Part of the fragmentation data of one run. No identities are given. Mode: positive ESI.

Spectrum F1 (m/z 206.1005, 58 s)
| m/z | rel. int. |
|---|---|
| 118.0645 | 9 |
| 132.0808 | 4 |
| 144.0809 | 8 |
| 146.0600 | 27 |
| 159.0922 | 7 |
| 170.0592 | 3 |
| 188.0705 | 100 |
| 189.0741 | 13 |

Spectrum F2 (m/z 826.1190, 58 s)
| m/z | rel. int. |
|---|---|
| 146.0607 | 3 |
| 188.0700 | 33 |
| 205.0970 | 24 |
| 269.9408 | 3 |
| 393.9725 | 4 |
| 475.9941 | 3 |
| 540.0045 | 7 |
| 622.0289 | 100 |
| 623.0287 | 18 |
| 624.0274 | 3 |
| 643.9977 | 4 |

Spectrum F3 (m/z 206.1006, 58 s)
| m/z | rel. int. |
|---|---|
| 118.0648 | 8 |
| 132.0793 | 6 |
| 144.0797 | 8 |
| 146.0598 | 34 |
| 147.0622 | 3 |
| 159.0906 | 7 |
| 170.0601 | 4 |
| 188.0707 | 100 |
| 189.0735 | 15 |

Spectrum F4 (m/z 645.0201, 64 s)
| m/z | rel. int. |
|---|---|
| 144.0669 | 43 |
| 186.1262 | 46 |
| 247.0240 | 41 |
| 264.9680 | 44 |
| 280.9492 | 62 |
| 284.0244 | 40 |
| 293.0270 | 51 |
| 317.0000 | 41 |
| 346.9442 | 47 |
| 357.1301 | 49 |
| 393.9480 | 44 |
| 418.9679 | 44 |
| 450.8873 | 43 |
| 482.5567 | 53 |
| 483.1287 | 41 |
| 484.5604 | 57 |
| 509.9188 | 43 |
| 523.9949 | 47 |
| 546.1887 | 41 |
| 567.1085 | 49 |
| 623.0613 | 44 |
| 645.0112 | 100 |

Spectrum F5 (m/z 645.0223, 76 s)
| m/z | rel. int. |
|---|---|
| 264.8776 | 73 |
| 330.8764 | 61 |
| 335.1128 | 97 |
| 340.0167 | 100 |
| 351.8476 | 67 |
| 364.1025 | 67 |
| 373.9661 | 64 |
| 381.3065 | 82 |
| 402.0555 | 97 |
| 414.0259 | 73 |
| 422.9432 | 82 |
| 453.0061 | 64 |
| 480.1545 | 64 |
| 482.1267 | 85 |
| 498.2932 | 73 |
| 503.1881 | 76 |
| 577.0493 | 70 |
| 580.4968 | 73 |
| 590.6325 | 79 |
| 599.7020 | 76 |
| 616.4040 | 67 |
| 642.8179 | 70 |

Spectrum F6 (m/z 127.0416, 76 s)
| m/z | rel. int. |
|---|---|
| 81.0345 | 7 |
| 84.9605 | 22 |
| 109.0200 | 5 |
| 110.0324 | 6 |
| 121.0325 | 8 |
| 127.0396 | 100 |

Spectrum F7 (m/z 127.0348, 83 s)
| m/z | rel. int. |
|---|---|
| 84.9321 | 17 |
| 84.9600 | 100 |
| 85.9633 | 21 |
| 102.9669 | 11 |
| 103.0411 | 17 |
| 124.0385 | 19 |

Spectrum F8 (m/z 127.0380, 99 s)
| m/z | rel. int. |
|---|---|
| 82.0651 | 10 |
| 84.9605 | 13 |
| 86.0625 | 10 |
| 99.0048 | 7 |
| 102.9697 | 6 |
| 110.0559 | 7 |
| 111.0437 | 6 |
| 121.0364 | 7 |
| 127.0389 | 100 |

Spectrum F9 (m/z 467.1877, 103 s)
| m/z | rel. int. |
|---|---|
| 134.0468 | 7 |
| 185.0965 | 7 |
| 213.0721 | 7 |
| 215.0234 | 9 |
| 286.9202 | 5 |
| 287.1210 | 7 |
| 298.9470 | 9 |
| 315.0647 | 8 |
| 324.0745 | 9 |
| 329.9724 | 5 |
| 334.9607 | 7 |
| 357.0701 | 6 |
| 364.1157 | 8 |
| 382.0449 | 10 |
| 395.0766 | 7 |
| 398.9774 | 6 |
| 442.0549 | 5 |
| 442.1917 | 5 |
| 446.8364 | 6 |
| 463.9831 | 5 |
| 465.2400 | 5 |
| 467.1897 | 100 |

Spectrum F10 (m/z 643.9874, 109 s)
| m/z | rel. int. |
|---|---|
| 138.0486 | 36 |
| 139.0350 | 36 |
| 168.0665 | 31 |
| 180.0765 | 28 |
| 318.9912 | 34 |
| 331.2271 | 31 |
| 341.7632 | 39 |
| 366.0046 | 44 |
| 454.4390 | 26 |
| 455.5582 | 36 |
| 459.4930 | 31 |
| 463.5081 | 34 |
| 492.8818 | 27 |
| 500.8656 | 51 |
| 523.8943 | 29 |
| 596.2994 | 36 |
| 602.0349 | 26 |
| 625.1053 | 36 |
| 640.9998 | 100 |
| 641.2798 | 29 |
| 641.3287 | 26 |
| 641.9432 | 38 |

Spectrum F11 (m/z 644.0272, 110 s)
| m/z | rel. int. |
|---|---|
| 75.0461 | 71 |
| 138.0481 | 91 |
| 250.0076 | 74 |
| 378.4232 | 74 |
| 416.9461 | 85 |
| 425.9460 | 94 |
| 441.0396 | 76 |
| 458.9589 | 71 |
| 472.2695 | 79 |
| 482.8894 | 100 |
| 490.9465 | 85 |
| 499.6951 | 85 |
| 505.8487 | 74 |
| 515.7579 | 79 |
| 516.0222 | 68 |
| 568.8443 | 79 |
| 572.3180 | 79 |
| 579.5385 | 74 |
| 616.7026 | 76 |
| 628.5759 | 85 |
| 641.0095 | 76 |
| 641.5283 | 85 |

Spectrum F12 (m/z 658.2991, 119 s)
| m/z | rel. int. |
|---|---|
| 126.0537 | 21 |
| 138.0541 | 44 |
| 144.0648 | 12 |
| 168.0656 | 41 |
| 171.1133 | 12 |
| 186.0780 | 15 |
| 204.0861 | 100 |
| 205.0890 | 11 |
| 217.1161 | 16 |
| 314.1727 | 79 |
| 315.1741 | 10 |
| 342.0884 | 10 |
| 366.1369 | 84 |
| 385.6921 | 10 |
| 415.2109 | 16 |
| 490.0583 | 10 |
| 496.2428 | 11 |
| 496.2879 | 10 |
| 577.2619 | 13 |
| 585.3303 | 29 |
| 586.3246 | 15 |
| 587.3234 | 12 |

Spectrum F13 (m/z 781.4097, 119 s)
| m/z | rel. int. |
|---|---|
| 129.0424 | 8 |
| 171.1011 | 8 |
| 187.1073 | 57 |
| 199.1100 | 10 |
| 278.1559 | 8 |
| 295.1726 | 8 |
| 355.2007 | 23 |
| 367.2060 | 14 |
| 373.0906 | 8 |
| 385.2076 | 12 |
| 401.1999 | 8 |
| 436.3365 | 8 |
| 553.3040 | 14 |
| 554.3018 | 9 |
| 587.9174 | 8 |
| 595.3109 | 13 |
| 622.0336 | 10 |
| 643.8655 | 8 |
| 664.7910 | 9 |
| 682.3412 | 9 |
| 706.0598 | 13 |
| 781.4182 | 100 |

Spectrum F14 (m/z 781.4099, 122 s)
| m/z | rel. int. |
|---|---|
| 169.0982 | 8 |
| 181.0963 | 6 |
| 187.1083 | 46 |
| 188.1143 | 8 |
| 199.1058 | 13 |
| 201.1235 | 10 |
| 204.0834 | 7 |
| 229.1172 | 7 |
| 236.9595 | 4 |
| 258.1617 | 4 |
| 278.1525 | 12 |
| 355.1972 | 25 |
| 367.1941 | 11 |
| 382.2097 | 7 |
| 427.2292 | 6 |
| 443.1356 | 5 |
| 456.2392 | 5 |
| 553.3073 | 19 |
| 554.3101 | 6 |
| 595.3256 | 9 |
| 680.7112 | 5 |
| 781.4061 | 100 |

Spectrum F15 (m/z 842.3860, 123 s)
| m/z | rel. int. |
|---|---|
| 126.0542 | 15 |
| 138.0535 | 45 |
| 139.0586 | 10 |
| 168.0645 | 23 |
| 169.0646 | 14 |
| 181.0962 | 15 |
| 187.1071 | 20 |
| 204.0874 | 66 |
| 205.0825 | 14 |
| 299.9886 | 11 |
| 366.1422 | 100 |
| 367.1389 | 26 |
| 368.1471 | 10 |
| 378.2251 | 10 |
| 508.5373 | 11 |
| 543.3109 | 11 |
| 554.9222 | 10 |
| 637.3217 | 10 |
| 642.1384 | 11 |
| 758.5865 | 10 |
| 761.3811 | 15 |
| 806.9927 | 12 |

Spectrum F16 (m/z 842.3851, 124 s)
| m/z | rel. int. |
|---|---|
| 126.0586 | 7 |
| 138.0528 | 20 |
| 139.0565 | 5 |
| 168.0666 | 20 |
| 186.0769 | 13 |
| 187.1062 | 22 |
| 204.0859 | 31 |
| 205.0898 | 7 |
| 209.1270 | 7 |
| 254.1534 | 5 |
| 288.1539 | 5 |
| 366.1402 | 100 |
| 367.1492 | 16 |
| 368.1404 | 6 |
| 456.2475 | 7 |
| 519.8754 | 6 |
| 530.4791 | 5 |
| 565.4488 | 6 |
| 680.3199 | 7 |
| 761.8470 | 6 |
| 802.1000 | 5 |
| 842.3752 | 6 |

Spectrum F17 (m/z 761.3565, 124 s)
| m/z | rel. int. |
|---|---|
| 109.0256 | 7 |
| 126.0575 | 22 |
| 138.0557 | 23 |
| 139.0573 | 10 |
| 140.0688 | 22 |
| 168.0649 | 21 |
| 186.0746 | 16 |
| 187.1083 | 17 |
| 200.0289 | 8 |
| 204.0574 | 8 |
| 204.0880 | 100 |
| 229.1167 | 7 |
| 281.9243 | 8 |
| 355.1656 | 8 |
| 366.1355 | 16 |
| 541.6255 | 7 |
| 553.2936 | 14 |
| 558.9633 | 8 |
| 680.3257 | 10 |
| 682.8304 | 8 |
| 751.3885 | 7 |
| 761.3642 | 10 |

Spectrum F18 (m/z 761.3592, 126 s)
| m/z | rel. int. |
|---|---|
| 126.0545 | 14 |
| 138.0488 | 15 |
| 140.0705 | 40 |
| 168.0650 | 16 |
| 171.1116 | 21 |
| 186.0758 | 17 |
| 204.0858 | 100 |
| 330.8697 | 10 |
| 350.1385 | 9 |
| 355.1989 | 14 |
| 358.9988 | 10 |
| 366.1425 | 14 |
| 367.2166 | 9 |
| 379.1886 | 10 |
| 385.2182 | 13 |
| 399.7062 | 14 |
| 477.0461 | 10 |
| 516.1474 | 11 |
| 524.1300 | 10 |
| 577.1336 | 11 |
| 661.9344 | 10 |
| 693.8298 | 10 |

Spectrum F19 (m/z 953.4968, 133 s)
| m/z | rel. int. |
|---|---|
| 169.0971 | 22 |
| 187.1074 | 47 |
| 204.0874 | 16 |
| 234.1241 | 11 |
| 296.1651 | 15 |
| 355.2011 | 22 |
| 356.1914 | 12 |
| 367.2025 | 32 |
| 378.9648 | 11 |
| 384.9297 | 11 |
| 401.1927 | 13 |
| 539.0980 | 12 |
| 541.2274 | 16 |
| 553.2950 | 28 |
| 580.0125 | 10 |
| 662.3774 | 11 |
| 721.5822 | 11 |
| 726.3608 | 10 |
| 767.3900 | 21 |
| 786.3698 | 11 |
| 926.6415 | 10 |
| 953.4943 | 100 |

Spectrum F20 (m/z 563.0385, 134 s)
| m/z | rel. int. |
|---|---|
| 195.1108 | 3 |
| 215.1382 | 3 |
| 286.0493 | 3 |
| 293.0134 | 100 |
| 294.0142 | 19 |
| 295.0108 | 11 |
| 295.1081 | 4 |
| 311.0158 | 5 |
| 313.9684 | 4 |
| 345.0032 | 4 |
| 427.1325 | 3 |
| 447.3038 | 4 |
| 461.1442 | 4 |
| 560.8063 | 3 |

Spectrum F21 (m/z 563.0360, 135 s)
| m/z | rel. int. |
|---|---|
| 156.0072 | 11 |
| 168.0711 | 9 |
| 171.1147 | 9 |
| 187.0801 | 8 |
| 189.0039 | 10 |
| 292.9628 | 10 |
| 293.0117 | 100 |
| 294.0150 | 22 |
| 295.1235 | 9 |
| 295.1500 | 13 |
| 296.8686 | 9 |
| 297.1355 | 9 |
| 316.9829 | 9 |
| 344.9899 | 11 |
| 345.8335 | 9 |
| 346.0082 | 9 |
| 427.2178 | 14 |
| 439.1795 | 9 |
| 457.1349 | 9 |
| 487.6844 | 9 |
| 493.7900 | 9 |
| 517.1400 | 8 |

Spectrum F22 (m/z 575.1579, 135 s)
| m/z | rel. int. |
|---|---|
| 126.0530 | 12 |
| 138.0553 | 12 |
| 144.0643 | 14 |
| 145.0523 | 12 |
| 156.0148 | 14 |
| 158.0702 | 10 |
| 173.0071 | 13 |
| 213.1244 | 20 |
| 213.9923 | 11 |
| 245.1155 | 12 |
| 271.0316 | 13 |
| 293.0136 | 100 |
| 294.0181 | 15 |
| 295.0176 | 23 |
| 305.1335 | 26 |
| 306.1423 | 18 |
| 337.2067 | 11 |
| 351.4114 | 10 |
| 406.0050 | 11 |
| 406.1277 | 11 |
| 411.7223 | 13 |
| 472.8669 | 13 |

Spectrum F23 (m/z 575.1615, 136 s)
| m/z | rel. int. |
|---|---|
| 141.0978 | 13 |
| 204.0883 | 13 |
| 231.1051 | 24 |
| 287.1271 | 9 |
| 293.0151 | 100 |
| 294.0139 | 13 |
| 297.0947 | 13 |
| 305.1437 | 24 |
| 315.0638 | 9 |
| 337.2218 | 9 |
| 338.2311 | 12 |
| 382.1735 | 12 |
| 411.6526 | 12 |
| 423.0415 | 15 |
| 423.0912 | 11 |
| 436.4468 | 10 |
| 471.7775 | 14 |
| 498.5381 | 12 |
| 513.7079 | 9 |
| 529.5144 | 9 |
| 555.2423 | 10 |
| 556.2867 | 9 |

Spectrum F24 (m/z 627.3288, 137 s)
| m/z | rel. int. |
|---|---|
| 85.0286 | 14 |
| 116.0263 | 9 |
| 201.1149 | 10 |
| 249.1598 | 11 |
| 280.9058 | 9 |
| 284.1578 | 9 |
| 310.6708 | 9 |
| 314.1335 | 9 |
| 345.1884 | 9 |
| 388.2196 | 11 |
| 416.2133 | 28 |
| 432.0708 | 10 |
| 437.0613 | 11 |
| 441.8388 | 9 |
| 480.9270 | 9 |
| 488.5838 | 10 |
| 579.1727 | 9 |
| 623.0436 | 14 |
| 623.9721 | 9 |
| 624.0388 | 100 |
| 624.9390 | 9 |
| 625.0406 | 20 |

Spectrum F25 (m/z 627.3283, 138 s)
| m/z | rel. int. |
|---|---|
| 92.0837 | 11 |
| 129.0997 | 10 |
| 146.0728 | 12 |
| 199.0293 | 11 |
| 204.0879 | 12 |
| 290.9388 | 10 |
| 315.0657 | 12 |
| 366.1443 | 12 |
| 393.9762 | 15 |
| 416.2084 | 21 |
| 455.7510 | 13 |
| 458.5544 | 11 |
| 530.0294 | 12 |
| 536.1924 | 12 |
| 540.7595 | 10 |
| 542.0093 | 28 |
| 606.0145 | 10 |
| 623.0326 | 18 |
| 623.5443 | 12 |
| 624.0333 | 100 |
| 625.0416 | 16 |
| 627.3352 | 52 |

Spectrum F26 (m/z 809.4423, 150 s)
| m/z | rel. int. |
|---|---|
| 155.0807 | 5 |
| 171.1073 | 5 |
| 181.0769 | 4 |
| 199.1068 | 16 |
| 200.1065 | 4 |
| 201.1216 | 4 |
| 209.0902 | 6 |
| 215.1400 | 58 |
| 216.1405 | 12 |
| 229.1188 | 4 |
| 278.1516 | 5 |
| 367.1965 | 8 |
| 383.2279 | 20 |
| 395.2306 | 4 |
| 397.2123 | 5 |
| 453.2338 | 6 |
| 518.2040 | 4 |
| 524.2983 | 4 |
| 581.3295 | 17 |
| 622.0260 | 5 |
| 637.5043 | 4 |
| 809.4439 | 100 |

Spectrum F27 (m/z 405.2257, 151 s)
| m/z | rel. int. |
|---|---|
| 141.1021 | 20 |
| 158.9041 | 11 |
| 158.9292 | 11 |
| 181.0937 | 20 |
| 197.0544 | 11 |
| 199.1087 | 25 |
| 201.1231 | 41 |
| 209.0940 | 11 |
| 210.9098 | 11 |
| 215.1383 | 100 |
| 216.1029 | 11 |
| 229.1177 | 22 |
| 275.0470 | 13 |
| 283.7183 | 14 |
| 300.1637 | 14 |
| 307.1030 | 13 |
| 339.2081 | 12 |
| 343.0243 | 12 |
| 367.1877 | 15 |
| 375.4469 | 12 |
| 393.9806 | 14 |
| 405.2200 | 18 |

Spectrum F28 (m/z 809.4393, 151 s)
| m/z | rel. int. |
|---|---|
| 171.1131 | 7 |
| 181.0979 | 5 |
| 199.1055 | 14 |
| 204.0808 | 4 |
| 209.0971 | 4 |
| 215.1416 | 46 |
| 216.1413 | 4 |
| 229.1154 | 10 |
| 252.1356 | 4 |
| 270.1427 | 5 |
| 278.1476 | 5 |
| 286.1760 | 8 |
| 296.1547 | 4 |
| 367.1956 | 13 |
| 368.1988 | 4 |
| 383.2258 | 20 |
| 577.3028 | 4 |
| 581.3213 | 10 |
| 596.3122 | 7 |
| 632.1096 | 6 |
| 644.0197 | 8 |
| 809.4412 | 100 |

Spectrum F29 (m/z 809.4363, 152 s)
| m/z | rel. int. |
|---|---|
| 141.1028 | 11 |
| 169.0984 | 10 |
| 186.0758 | 10 |
| 199.1055 | 9 |
| 215.1133 | 15 |
| 215.1396 | 83 |
| 255.1016 | 8 |
| 278.1558 | 13 |
| 292.1352 | 9 |
| 313.1823 | 9 |
| 367.1970 | 40 |
| 383.2282 | 15 |
| 482.4802 | 10 |
| 493.2885 | 8 |
| 506.2655 | 8 |
| 509.0729 | 9 |
| 576.1632 | 9 |
| 581.3326 | 13 |
| 595.3058 | 13 |
| 630.3138 | 8 |
| 720.2388 | 10 |
| 809.4340 | 100 |

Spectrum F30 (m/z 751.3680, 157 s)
| m/z | rel. int. |
|---|---|
| 126.0563 | 12 |
| 138.0546 | 43 |
| 139.0563 | 7 |
| 168.0660 | 35 |
| 169.0697 | 6 |
| 181.0972 | 8 |
| 186.0741 | 18 |
| 199.1089 | 14 |
| 199.1833 | 8 |
| 204.0862 | 56 |
| 205.0927 | 9 |
| 216.0971 | 5 |
| 234.1089 | 6 |
| 294.1846 | 9 |
| 312.1855 | 6 |
| 366.1400 | 100 |
| 367.1498 | 8 |
| 368.1531 | 6 |
| 426.2331 | 6 |
| 545.2939 | 36 |
| 670.3435 | 8 |
| 671.3500 | 7 |

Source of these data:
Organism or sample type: Homo sapiens
Mass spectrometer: impact
Preparation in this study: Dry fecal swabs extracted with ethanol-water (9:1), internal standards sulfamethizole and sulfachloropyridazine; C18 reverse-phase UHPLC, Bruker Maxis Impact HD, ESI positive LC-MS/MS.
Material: feces
Clinical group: healthy
Extract: ethanol-water (9:1)
Time: day 0
Method: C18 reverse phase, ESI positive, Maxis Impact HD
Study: Malawi Legume Study
